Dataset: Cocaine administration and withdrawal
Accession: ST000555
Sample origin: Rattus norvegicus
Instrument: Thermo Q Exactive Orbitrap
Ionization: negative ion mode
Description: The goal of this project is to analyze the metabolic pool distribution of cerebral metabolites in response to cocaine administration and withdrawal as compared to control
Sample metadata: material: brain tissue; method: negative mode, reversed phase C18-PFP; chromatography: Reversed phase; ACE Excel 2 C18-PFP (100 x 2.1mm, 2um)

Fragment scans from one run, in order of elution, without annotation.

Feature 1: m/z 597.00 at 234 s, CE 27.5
MZ = 423.50 563.70 573.81 577.82 578.46 580.35 581.30 585.02 585.91
height = 0.081 0.057 0.056 0.111 0.247 0.066 0.166 0.292 1.000

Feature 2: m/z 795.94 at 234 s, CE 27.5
MZ = 755.63 759.42 765.25 765.95 771.41 775.37 776.17 779.93 781.43 785.91
height = 0.874 0.374 0.657 0.337 0.683 0.613 0.358 1.000 0.920 0.953

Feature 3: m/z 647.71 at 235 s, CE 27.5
MZ = 602.61 609.73 614.50 628.22 630.86 631.76 634.15 635.53 636.48 637.56
height = 0.084 0.055 0.141 0.205 0.179 0.080 0.112 1.000 0.077 0.092

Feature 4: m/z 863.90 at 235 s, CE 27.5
MZ = 809.34 837.82 841.75 842.47 844.02 847.67 848.39 851.55 853.50 854.20
height = 0.159 0.336 0.182 0.244 0.263 1.000 0.359 0.152 0.460 0.162

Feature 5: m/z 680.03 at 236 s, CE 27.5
MZ = 661.76 664.50 669.15 669.86
height = 0.148 0.048 1.000 0.293

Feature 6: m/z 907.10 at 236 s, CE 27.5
MZ = 876.64 882.44 887.02 890.69 891.38 892.19 892.82 895.21 896.62 897.26
height = 0.249 0.452 0.194 0.243 1.000 0.347 0.421 0.235 0.348 0.590

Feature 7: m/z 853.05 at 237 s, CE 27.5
MZ = 749.40 821.98 827.96 832.10 834.25 836.81 838.15 840.68 842.59 843.41
height = 0.218 0.178 0.176 0.416 0.193 0.635 0.553 0.159 1.000 0.321

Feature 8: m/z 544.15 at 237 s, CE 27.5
MZ = 523.18 525.56 529.10 531.88 534.48
height = 0.150 0.086 1.000 0.804 0.252

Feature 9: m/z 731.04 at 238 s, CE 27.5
MZ = 663.79 668.19 669.04 671.18 675.77 676.67 715.78 717.84 718.85 719.63
height = 0.085 0.389 0.048 0.111 1.000 0.048 0.077 0.049 0.106 0.049

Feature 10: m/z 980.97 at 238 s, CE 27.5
MZ = 721.62 742.42 750.01 757.07 758.13 776.59 784.59 785.44 786.09 880.84
height = 0.308 0.217 0.264 1.000 0.223 0.205 0.339 0.934 0.793 0.298

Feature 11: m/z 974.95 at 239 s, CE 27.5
MZ = 948.74 952.81 953.69 955.03 955.92 958.50 959.15 959.94 962.55 964.84
height = 0.103 0.315 0.085 0.280 0.098 0.345 1.000 0.114 0.097 0.678

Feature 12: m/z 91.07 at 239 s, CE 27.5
MZ = 58.98 70.95 88.98 91.05
height = 0.054 0.078 0.032 1.000

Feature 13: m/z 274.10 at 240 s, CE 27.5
MZ = 200.10 230.08 231.20
height = 0.090 1.000 0.102

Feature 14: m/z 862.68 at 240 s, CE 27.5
MZ = 487.38 765.90 766.62 788.16 812.39 817.77 818.50 839.25 844.81 850.66
height = 0.160 0.114 0.203 0.201 0.119 0.087 1.000 0.073 0.249 0.262

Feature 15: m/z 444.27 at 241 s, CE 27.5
MZ = 146.08 225.07 314.27 315.14 399.69 400.30 401.36 425.22 426.18 427.31
height = 0.323 0.160 0.479 0.753 0.321 0.891 0.319 0.307 1.000 0.490

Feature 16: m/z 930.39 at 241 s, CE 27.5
MZ = 487.08 879.78 880.53 886.27 889.82 908.01 912.37 913.05 914.35 918.45
height = 0.129 0.093 0.170 1.000 0.470 0.106 0.293 0.134 0.103 0.243

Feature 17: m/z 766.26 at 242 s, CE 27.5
MZ = 725.83 735.76 741.72 745.41 746.03 746.69 750.21 751.39 752.10 756.21
height = 0.943 0.829 1.000 0.448 0.305 0.250 0.430 0.710 0.660 0.866

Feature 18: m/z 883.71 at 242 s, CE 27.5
MZ = 632.43 673.49 752.42 753.52
height = 0.050 0.047 1.000 0.379

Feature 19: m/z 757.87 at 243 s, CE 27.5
MZ = 722.96 726.78 727.41 732.84 733.51 736.67 737.71 741.43 742.19 743.13
height = 0.245 0.061 0.102 0.999 0.529 0.146 0.239 0.125 0.080 1.000

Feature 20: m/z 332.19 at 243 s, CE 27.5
MZ = 167.15 211.12 245.07 246.17
height = 0.057 0.138 1.000 0.052

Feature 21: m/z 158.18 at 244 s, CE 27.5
MZ = 158.10
height = 1.000

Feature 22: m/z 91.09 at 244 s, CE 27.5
MZ = 59.06 71.00 88.98 91.06
height = 0.062 0.085 0.025 1.000

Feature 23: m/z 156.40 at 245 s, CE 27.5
MZ = 99.11 101.90 111.02 111.97 114.01 114.88 125.06 139.19 156.30
height = 0.001 0.001 0.002 0.002 0.001 0.001 0.003 0.003 1.000

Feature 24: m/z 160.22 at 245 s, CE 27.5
MZ = 159.14 160.13
height = 1.000 0.162

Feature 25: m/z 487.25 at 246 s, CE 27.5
MZ = 166.97 168.16 324.33 413.18 415.37 442.26 443.25 451.48 469.15 470.33
height = 0.235 0.171 0.440 0.140 0.140 0.208 0.318 0.132 1.000 0.226

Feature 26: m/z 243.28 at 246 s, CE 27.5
MZ = 78.96 225.06
height = 1.000 0.051

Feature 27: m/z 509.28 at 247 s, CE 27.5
MZ = 389.32 390.39 473.18 491.15 492.17
height = 0.311 0.090 0.124 1.000 0.279

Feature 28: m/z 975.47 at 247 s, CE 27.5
MZ = 487.22 567.16
height = 1.000 0.385

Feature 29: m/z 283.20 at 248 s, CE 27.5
MZ = 221.19 222.28 265.19 266.19
height = 1.000 0.082 0.655 0.072

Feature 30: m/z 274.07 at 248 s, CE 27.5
MZ = 200.05
height = 1.000
